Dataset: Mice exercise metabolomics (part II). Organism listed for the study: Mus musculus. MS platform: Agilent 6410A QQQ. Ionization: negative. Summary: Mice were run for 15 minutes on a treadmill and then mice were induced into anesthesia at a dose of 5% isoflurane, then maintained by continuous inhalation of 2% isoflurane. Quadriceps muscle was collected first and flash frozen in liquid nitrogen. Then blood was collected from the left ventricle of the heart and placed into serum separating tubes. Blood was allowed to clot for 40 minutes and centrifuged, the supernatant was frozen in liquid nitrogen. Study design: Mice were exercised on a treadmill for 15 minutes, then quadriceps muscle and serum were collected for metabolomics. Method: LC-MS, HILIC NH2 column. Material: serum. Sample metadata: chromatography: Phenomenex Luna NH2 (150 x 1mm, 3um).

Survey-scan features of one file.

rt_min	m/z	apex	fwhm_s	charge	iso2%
3.17	209.934	9.9e2	44	-	-
3.17	262.064	7.4e2	11	-	-
3.17	311.909	6.7e2	14	-	-
3.17	173.960	6.6e2	6	-	-
3.19	293.179	2.1e3	9	1	-
3.19	185.153	7.3e2	34	-	-
3.21	180.991	1.4e3	48	-	-
3.21	380.977	1.4e3	18	-	-
3.21	276.932	8.1e2	15	-	-
3.21	271.083	7.6e2	9	-	-
3.22	316.065	8.2e2	17	-	-
3.22	443.145	7.8e2	10	-	-
3.24	274.052	1.7e3	99	-	-
3.24	227.202	1.5e3	60	-	-
3.24	334.149	7.1e2	37	-	-
3.26	259.922	7.4e2	52	-	-
3.27	365.028	9.4e2	7	-	-
3.29	130.993	1.8e3	72	-	-
3.29	339.200	1.3e3	10	-	-
3.29	241.218	1.1e3	12	-	-
3.29	367.359	6.8e2	11	-	-
3.31	330.977	1.5e3	29	-	-
3.32	389.019	6.8e2	62	-	-
3.36	172.038	9.2e2	17	-	-
3.37	276.933	8.4e2	17	-	-
3.37	331.919	7.9e2	19	-	-
3.39	365.031	9.0e2	44	-	-
3.39	146.025	7.0e2	44	-	-
3.41	280.984	1.4e3	77	-	-
3.41	316.060	8.0e2	19	-	-
3.44	339.327	1.7e3	10	-	-
3.44	257.925	1.0e3	45	-	-
3.46	115.078	1.8e3	7	-	-
3.46	288.911	1.1e3	58	-	-
3.46	225.080	9.4e2	91	-	-
3.47	956.245	7.5e2	11	-	-
3.49	325.018	1.1e3	8	-	-
3.49	330.081	8.4e2	73	-	-
3.49	176.982	7.2e2	8	-	-
3.51	329.091	9.4e2	10	-	-
